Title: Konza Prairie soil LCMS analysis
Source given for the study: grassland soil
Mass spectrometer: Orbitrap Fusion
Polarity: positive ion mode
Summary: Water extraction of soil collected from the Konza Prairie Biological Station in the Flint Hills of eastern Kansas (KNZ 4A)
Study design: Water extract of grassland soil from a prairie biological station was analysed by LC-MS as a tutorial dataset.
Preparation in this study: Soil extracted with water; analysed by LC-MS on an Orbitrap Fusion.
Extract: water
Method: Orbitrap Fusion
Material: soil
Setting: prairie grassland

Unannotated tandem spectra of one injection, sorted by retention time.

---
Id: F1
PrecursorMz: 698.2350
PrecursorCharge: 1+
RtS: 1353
ions:
  84.876: 0.41
  96.995: 0.12
  126.896: 0.41
  140.968: 0.72
  144.933: 1.00
  158.929: 0.08
  163.116: 0.11
  307.016: 0.06
  453.201: 0.07
  457.019: 0.07

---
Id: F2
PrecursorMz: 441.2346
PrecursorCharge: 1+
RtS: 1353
ions:
  71.982: 0.06
  85.940: 0.09
  116.055: 0.14
  126.084: 0.08
  169.097: 0.41
  185.021: 0.10
  197.129: 0.20
  212.950: 0.26
  245.097: 0.54
  342.129: 1.00

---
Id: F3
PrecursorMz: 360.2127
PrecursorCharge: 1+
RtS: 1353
ions:
  71.938: 0.05
  86.035: 0.40
  132.029: 0.05
  141.042: 0.08
  155.984: 0.13
  159.942: 0.04
  162.944: 0.10
  182.989: 0.08
  199.068: 0.05
  201.014: 1.00

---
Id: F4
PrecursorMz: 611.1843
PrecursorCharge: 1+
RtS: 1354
ions:
  90.989: 0.22
  166.812: 0.16
  221.040: 0.25
  222.068: 0.18
  285.014: 0.44
  285.924: 0.39
  298.973: 0.36
  355.101: 0.53
  356.041: 1.00
  419.374: 0.25

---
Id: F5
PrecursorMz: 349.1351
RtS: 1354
ions:
  59.911: 0.08
  69.878: 0.07
  116.002: 0.13
  130.058: 0.11
  157.992: 0.05
  175.018: 1.00
  236.040: 0.11
  245.057: 0.05
  270.982: 0.06
  290.053: 0.12

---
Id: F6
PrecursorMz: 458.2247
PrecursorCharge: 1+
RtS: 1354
ions:
  71.926: 0.43
  183.114: 0.43
  184.886: 0.43
  212.033: 0.42
  213.075: 0.53
  229.110: 1.00
  310.068: 0.87
  336.111: 0.63
  343.954: 0.64
  424.121: 0.53

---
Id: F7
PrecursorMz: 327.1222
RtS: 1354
ions:
  98.914: 0.14
  125.929: 1.00
  152.887: 0.06
  168.016: 0.22
  179.991: 0.12
  197.079: 0.78
  206.923: 0.09
  233.053: 0.09
  250.956: 0.06
  309.108: 0.22

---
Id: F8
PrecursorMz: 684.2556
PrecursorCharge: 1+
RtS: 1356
ions:
  72.933: 0.04
  84.957: 0.43
  90.911: 0.47
  114.866: 0.03
  117.107: 0.05
  127.008: 0.49
  144.890: 1.00
  161.985: 0.05
  162.913: 0.63
  403.833: 0.03

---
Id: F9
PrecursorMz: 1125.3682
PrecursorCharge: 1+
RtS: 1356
ions:
  68.982: 0.04
  96.937: 0.34
  114.984: 0.22
  130.993: 0.05
  145.823: 0.04
  153.073: 0.06
  156.969: 0.07
  176.062: 1.00
  192.991: 0.57
  270.970: 0.08

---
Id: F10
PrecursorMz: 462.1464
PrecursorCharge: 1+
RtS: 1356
ions:
  72.897: 0.15
  90.919: 0.07
  149.035: 0.18
  166.903: 0.10
  222.990: 0.05
  224.974: 0.08
  226.940: 0.05
  324.958: 0.05
  341.071: 0.44
  358.916: 1.00

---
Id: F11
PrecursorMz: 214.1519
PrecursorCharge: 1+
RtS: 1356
ions:
  57.990: 0.37
  108.991: 1.00
  110.020: 0.69
  112.129: 0.47
  123.981: 0.37
  126.048: 0.43
  140.004: 0.39
  150.006: 0.44
  167.878: 0.75
  197.185: 0.40

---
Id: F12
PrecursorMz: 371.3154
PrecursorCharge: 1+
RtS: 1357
ions:
  70.936: 0.24
  90.930: 0.17
  101.009: 0.71
  111.042: 0.60
  129.025: 1.00
  146.962: 0.34
  197.096: 0.11
  234.876: 0.11
  281.949: 0.18
  284.957: 0.15

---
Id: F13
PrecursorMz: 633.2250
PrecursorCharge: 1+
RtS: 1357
ions:
  138.066: 0.12
  158.130: 0.07
  181.927: 1.00
  199.018: 0.14
  200.053: 0.17
  258.987: 0.48
  312.049: 0.09
  315.082: 0.07
  342.228: 0.10
  499.120: 0.07

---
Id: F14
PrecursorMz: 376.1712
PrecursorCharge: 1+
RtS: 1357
ions:
  85.965: 0.85
  87.978: 0.48
  132.102: 0.41
  148.122: 0.28
  155.064: 0.28
  180.938: 0.64
  182.979: 0.33
  199.090: 0.49
  201.100: 1.00
  244.992: 0.36

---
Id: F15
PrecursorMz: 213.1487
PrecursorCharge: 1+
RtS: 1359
ions:
  95.051: 0.50
  107.014: 0.31
  109.051: 1.00
  111.009: 0.61
  120.980: 0.35
  125.035: 0.38
  134.926: 0.23
  139.030: 0.26
  149.032: 0.59
  167.109: 0.32

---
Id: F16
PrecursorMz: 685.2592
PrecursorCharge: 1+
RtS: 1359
ions:
  85.051: 0.50
  91.018: 0.61
  96.864: 0.25
  98.072: 0.14
  126.874: 0.52
  144.901: 1.00
  145.931: 0.26
  163.094: 0.53
  163.910: 0.35
  229.891: 0.12

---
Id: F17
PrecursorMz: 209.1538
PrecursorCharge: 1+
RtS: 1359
ions:
  68.990: 0.28
  107.057: 0.67
  109.095: 0.33
  121.030: 0.34
  123.045: 0.27
  130.891: 0.25
  133.062: 0.52
  135.065: 0.33
  148.979: 0.66
  151.031: 1.00

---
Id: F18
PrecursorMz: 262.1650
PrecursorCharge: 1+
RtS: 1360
ions:
  81.088: 0.14
  82.998: 0.14
  98.990: 1.00
  107.036: 0.25
  109.061: 0.32
  113.071: 0.56
  121.146: 0.16
  125.093: 0.15
  126.977: 0.65
  230.082: 0.14

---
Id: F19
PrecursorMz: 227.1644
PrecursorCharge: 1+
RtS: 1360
ions:
  82.985: 0.56
  93.073: 0.53
  107.024: 1.00
  108.935: 0.91
  121.055: 0.75
  122.970: 0.93
  135.016: 0.68
  148.983: 0.61
  152.846: 0.67
  180.990: 0.59

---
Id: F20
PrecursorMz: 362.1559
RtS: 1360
ions:
  85.989: 0.23
  100.027: 0.06
  138.042: 0.03
  141.045: 0.12
  156.018: 0.12
  182.937: 0.17
  183.885: 0.05
  185.007: 0.04
  201.188: 1.00
  231.157: 0.04

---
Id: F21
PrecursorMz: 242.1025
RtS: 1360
ions:
  93.026: 0.05
  100.083: 0.05
  128.137: 0.03
  130.082: 0.08
  142.131: 1.00
  184.125: 0.27
  186.109: 0.58
  196.057: 0.12

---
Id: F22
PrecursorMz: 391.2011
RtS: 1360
ions:
  69.962: 0.07
  70.883: 0.04
  117.933: 0.25
  148.893: 1.00
  163.011: 0.05
  180.958: 0.03
  183.012: 0.04
  228.077: 0.21
  229.026: 0.10
  246.128: 0.06

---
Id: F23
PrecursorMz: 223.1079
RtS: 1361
ions:
  106.991: 0.04
  119.998: 1.00
  123.037: 0.04
  130.997: 0.06
  148.901: 0.34
  158.923: 0.03
  163.033: 0.04
  165.989: 0.05
  191.056: 0.04
  208.906: 0.06

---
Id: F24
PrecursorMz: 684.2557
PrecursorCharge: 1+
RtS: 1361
ions:
  60.919: 0.08
  72.877: 0.06
  84.908: 0.63
  90.894: 0.48
  96.962: 0.32
  115.091: 0.06
  126.928: 0.56
  144.975: 1.00
  162.888: 0.93
  270.920: 0.04

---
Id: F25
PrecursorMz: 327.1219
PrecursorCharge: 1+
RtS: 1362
ions:
  98.857: 0.09
  125.956: 1.00
  142.040: 0.03
  167.891: 0.19
  179.900: 0.15
  184.086: 0.11
  196.992: 0.99
  207.094: 0.08
  233.048: 0.04
  309.090: 0.20

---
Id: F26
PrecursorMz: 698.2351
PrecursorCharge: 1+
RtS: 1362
ions:
  84.948: 0.63
  96.960: 0.09
  126.980: 0.47
  132.991: 0.07
  140.872: 0.87
  144.978: 1.00
  158.925: 0.15
  162.886: 0.20
  177.070: 0.07
  306.368: 0.07

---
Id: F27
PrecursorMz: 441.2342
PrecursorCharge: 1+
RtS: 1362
ions:
  69.940: 0.37
  71.891: 0.15
  85.977: 0.14
  169.053: 0.43
  185.115: 0.09
  197.174: 0.33
  213.058: 0.31
  245.025: 0.90
  326.299: 0.10
  342.072: 1.00

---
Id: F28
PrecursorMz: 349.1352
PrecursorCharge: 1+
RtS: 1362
ions:
  69.968: 0.09
  112.040: 0.06
  115.986: 0.17
  148.975: 0.06
  158.146: 0.12
  175.014: 1.00
  236.075: 0.10
  245.129: 0.06
  254.008: 0.06
  289.123: 0.06

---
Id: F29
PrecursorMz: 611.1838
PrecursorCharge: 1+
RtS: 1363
ions:
  221.111: 0.45
  239.228: 0.41
  280.978: 0.33
  284.990: 0.51
  286.023: 0.57
  298.920: 0.30
  300.018: 0.33
  355.067: 0.81
  355.979: 1.00
  401.886: 0.58

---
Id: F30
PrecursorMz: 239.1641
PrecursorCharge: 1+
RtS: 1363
ions:
  101.015: 0.04
  105.007: 0.04
  107.107: 0.05
  121.062: 0.28
  123.011: 1.00
  135.019: 0.04
  139.145: 0.04
  145.045: 0.06
  163.015: 0.16
  207.068: 0.07

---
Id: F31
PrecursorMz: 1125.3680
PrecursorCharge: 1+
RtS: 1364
ions:
  96.956: 0.48
  102.928: 0.05
  114.055: 0.05
  115.071: 0.06
  138.900: 0.05
  156.803: 0.07
  173.988: 0.07
  175.916: 1.00
  192.982: 0.15
  353.013: 0.09

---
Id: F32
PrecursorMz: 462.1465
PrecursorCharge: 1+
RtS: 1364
ions:
  72.916: 0.13
  90.976: 0.09
  148.989: 0.18
  166.911: 0.17
  222.976: 0.04
  224.957: 0.15
  325.110: 0.07
  340.920: 0.47
  358.881: 1.00
  373.045: 0.05

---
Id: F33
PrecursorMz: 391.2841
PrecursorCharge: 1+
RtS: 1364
ions:
  56.920: 0.05
  69.985: 0.09
  71.057: 0.04
  117.995: 0.29
  148.936: 1.00
  162.957: 0.06
  167.079: 0.03
  183.151: 0.03
  228.146: 0.10
  229.111: 0.08

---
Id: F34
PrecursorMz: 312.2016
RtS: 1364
ions:
  86.920: 1.00
  87.933: 0.11
  88.951: 0.84
  100.063: 0.09
  103.072: 0.08
  130.968: 0.23
  132.927: 0.46
  169.010: 0.10
  175.019: 0.30
  217.049: 0.09

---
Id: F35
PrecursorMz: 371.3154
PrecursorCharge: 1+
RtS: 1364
ions:
  71.061: 0.15
  101.006: 0.77
  110.923: 0.96
  127.001: 0.14
  129.059: 1.00
  134.956: 0.13
  147.021: 0.47
  285.014: 0.13
  334.968: 0.12
  353.039: 0.14

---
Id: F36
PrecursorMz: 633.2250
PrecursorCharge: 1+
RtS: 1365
ions:
  97.048: 0.14
  137.933: 0.26
  140.910: 0.12
  181.204: 0.12
  182.047: 1.00
  198.822: 0.10
  200.047: 0.22
  258.964: 0.18
  279.941: 0.10
  314.951: 0.17

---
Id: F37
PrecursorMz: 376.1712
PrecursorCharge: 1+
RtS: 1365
ions:
  85.935: 0.31
  102.007: 0.14
  128.045: 0.10
  132.097: 0.16
  181.069: 0.24
  183.152: 0.22
  199.077: 0.14
  201.110: 1.00
  217.024: 0.33
  243.004: 0.12

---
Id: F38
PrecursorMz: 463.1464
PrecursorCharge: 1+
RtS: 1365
ions:
  91.089: 0.19
  149.061: 0.24
  150.010: 0.06
  217.025: 0.07
  224.993: 0.10
  326.052: 0.07
  341.059: 0.21
  341.966: 0.34
  358.816: 0.23
  359.908: 1.00

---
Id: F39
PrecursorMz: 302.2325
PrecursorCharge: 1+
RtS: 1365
ions:
  74.003: 0.15
  80.943: 0.11
  101.994: 1.00
  108.959: 0.17
  119.001: 0.14
  120.040: 0.16
  123.019: 0.33
  169.104: 0.49
  224.021: 0.23
  266.971: 0.13

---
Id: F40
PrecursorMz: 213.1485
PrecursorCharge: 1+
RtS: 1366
ions:
  56.901: 0.71
  95.000: 0.41
  106.884: 0.38
  109.011: 1.00
  111.091: 0.42
  120.998: 0.65
  125.013: 0.34
  126.906: 0.29
  137.059: 0.80
  149.045: 0.50

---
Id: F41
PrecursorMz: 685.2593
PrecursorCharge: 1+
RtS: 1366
ions:
  85.033: 0.83
  91.069: 0.44
  96.999: 0.54
  126.891: 0.44
  127.976: 0.29
  144.971: 1.00
  145.968: 0.41
  162.942: 0.66
  342.157: 0.36
  518.116: 0.28

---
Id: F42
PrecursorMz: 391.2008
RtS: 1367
ions:
  70.007: 0.08
  71.089: 0.05
  117.964: 0.28
  148.911: 1.00
  163.002: 0.08
  167.145: 0.03
  186.948: 0.02
  228.105: 0.14
  229.060: 0.06
  246.068: 0.06

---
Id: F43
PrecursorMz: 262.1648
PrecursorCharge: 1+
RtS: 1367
ions:
  80.984: 0.14
  98.973: 1.00
  108.987: 0.22
  110.995: 0.21
  112.955: 0.80
  125.043: 0.23
  126.997: 0.65
  135.017: 0.14
  139.142: 0.13
  209.082: 0.13

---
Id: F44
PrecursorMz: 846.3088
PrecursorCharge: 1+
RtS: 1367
ions:
  85.038: 0.46
  95.052: 0.06
  96.994: 0.13
  126.924: 0.27
  144.945: 1.00
  163.000: 0.14
  247.226: 0.13
  325.131: 0.07
  404.060: 0.07
  487.695: 0.06

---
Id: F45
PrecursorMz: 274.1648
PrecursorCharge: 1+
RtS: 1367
ions:
  100.944: 0.73
  109.057: 0.54
  110.970: 0.94
  113.033: 0.85
  122.981: 0.69
  163.043: 0.88
  174.996: 0.63
  183.067: 0.72
  193.023: 1.00
  196.164: 0.54

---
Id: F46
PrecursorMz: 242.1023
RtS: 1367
ions:
  93.019: 0.04
  100.020: 0.02
  107.131: 0.02
  122.900: 0.04
  130.097: 0.07
  142.067: 1.00
  161.136: 0.03
  182.056: 0.02
  186.128: 0.60
  196.027: 0.09

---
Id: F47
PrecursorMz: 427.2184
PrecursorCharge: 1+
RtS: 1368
ions:
  69.888: 0.42
  72.049: 0.47
  168.978: 0.14
  185.007: 0.47
  197.142: 0.42
  213.050: 0.82
  229.060: 0.13
  231.068: 0.81
  326.394: 0.18
  328.158: 1.00

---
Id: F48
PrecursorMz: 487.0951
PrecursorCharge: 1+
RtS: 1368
ions:
  139.934: 1.00
  142.023: 0.21
  167.850: 0.36
  168.892: 0.37
  196.829: 0.25
  214.985: 0.44
  243.008: 0.54
  262.952: 0.27
  293.834: 0.22
  409.118: 0.19

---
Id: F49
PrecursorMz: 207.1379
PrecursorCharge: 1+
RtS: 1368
ions:
  94.997: 0.29
  105.080: 0.66
  109.133: 0.46
  118.964: 0.37
  123.106: 0.78
  133.093: 0.36
  146.919: 0.71
  148.976: 1.00
  161.020: 0.43
  189.101: 0.52

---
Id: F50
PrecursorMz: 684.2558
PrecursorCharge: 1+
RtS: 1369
ions:
  72.984: 0.07
  85.006: 0.48
  90.913: 0.62
  96.971: 0.34
  103.134: 0.07
  144.843: 1.00
  162.956: 0.59
  221.167: 0.05
  324.954: 0.05
  355.159: 0.07

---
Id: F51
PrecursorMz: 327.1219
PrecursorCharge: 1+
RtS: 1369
ions:
  98.875: 0.13
  125.979: 0.88
  153.000: 0.04
  167.956: 0.23
  179.942: 0.17
  184.047: 0.05
  196.987: 1.00
  207.040: 0.13
  232.965: 0.08
  309.085: 0.19

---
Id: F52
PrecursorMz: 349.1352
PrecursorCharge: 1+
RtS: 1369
ions:
  69.917: 0.11
  112.121: 0.08
  115.960: 0.15
  158.008: 0.09
  175.056: 1.00
  234.999: 0.07
  236.058: 0.09
  245.102: 0.08
  260.049: 0.06
  349.134: 0.08

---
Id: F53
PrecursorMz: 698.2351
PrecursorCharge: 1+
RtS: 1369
ions:
  84.975: 0.47
  96.933: 0.17
  126.996: 0.41
  140.930: 0.86
  144.983: 1.00
  159.026: 0.27
  162.972: 0.08
  190.235: 0.05
  310.784: 0.05
  338.142: 0.06

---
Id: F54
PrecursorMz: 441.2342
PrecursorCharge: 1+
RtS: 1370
ions:
  69.974: 0.31
  86.022: 0.09
  169.007: 0.37
  185.157: 0.11
  197.079: 0.34
  209.089: 0.08
  213.037: 0.53
  245.107: 0.73
  328.167: 0.09
  342.151: 1.00

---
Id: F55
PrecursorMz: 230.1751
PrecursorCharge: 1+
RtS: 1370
ions:
  107.080: 0.10
  109.117: 0.40
  110.963: 0.14
  119.057: 0.12
  121.058: 0.42
  135.122: 0.12
  137.039: 1.00
  149.036: 0.44
  177.037: 0.23
  195.031: 0.39

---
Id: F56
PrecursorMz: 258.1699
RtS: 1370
ions:
  111.047: 0.28
  112.900: 1.00
  121.019: 0.11
  134.969: 0.07
  149.116: 0.09
  159.073: 0.07
  176.960: 0.12
  195.029: 0.07
  205.099: 0.16
  222.993: 0.19

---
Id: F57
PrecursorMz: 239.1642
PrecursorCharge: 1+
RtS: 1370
ions:
  94.960: 0.11
  106.922: 0.09
  109.071: 0.08
  120.913: 0.34
  123.021: 1.00
  138.945: 0.13
  144.991: 0.11
  162.957: 0.24
  179.052: 0.10
  207.031: 0.12

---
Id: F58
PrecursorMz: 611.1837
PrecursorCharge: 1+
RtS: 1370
ions:
  90.968: 0.50
  148.937: 0.37
  220.959: 0.78
  280.974: 0.66
  285.034: 0.90
  285.968: 0.61
  298.977: 1.00
  300.052: 0.74
  355.073: 0.88
  356.046: 0.83

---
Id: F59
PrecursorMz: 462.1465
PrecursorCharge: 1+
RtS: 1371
ions:
  72.946: 0.09
  90.958: 0.09
  149.002: 0.19
  166.943: 0.08
  224.929: 0.10
  324.975: 0.08
  341.005: 0.44
  342.827: 0.12
  358.883: 1.00
  362.987: 0.06

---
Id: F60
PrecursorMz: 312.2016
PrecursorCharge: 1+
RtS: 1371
ions:
  69.954: 0.14
  82.904: 0.14
  86.999: 1.00
  89.089: 0.98
  100.016: 0.89
  131.020: 0.31
  133.015: 0.54
  151.829: 0.16
  259.310: 0.11
  312.198: 0.49
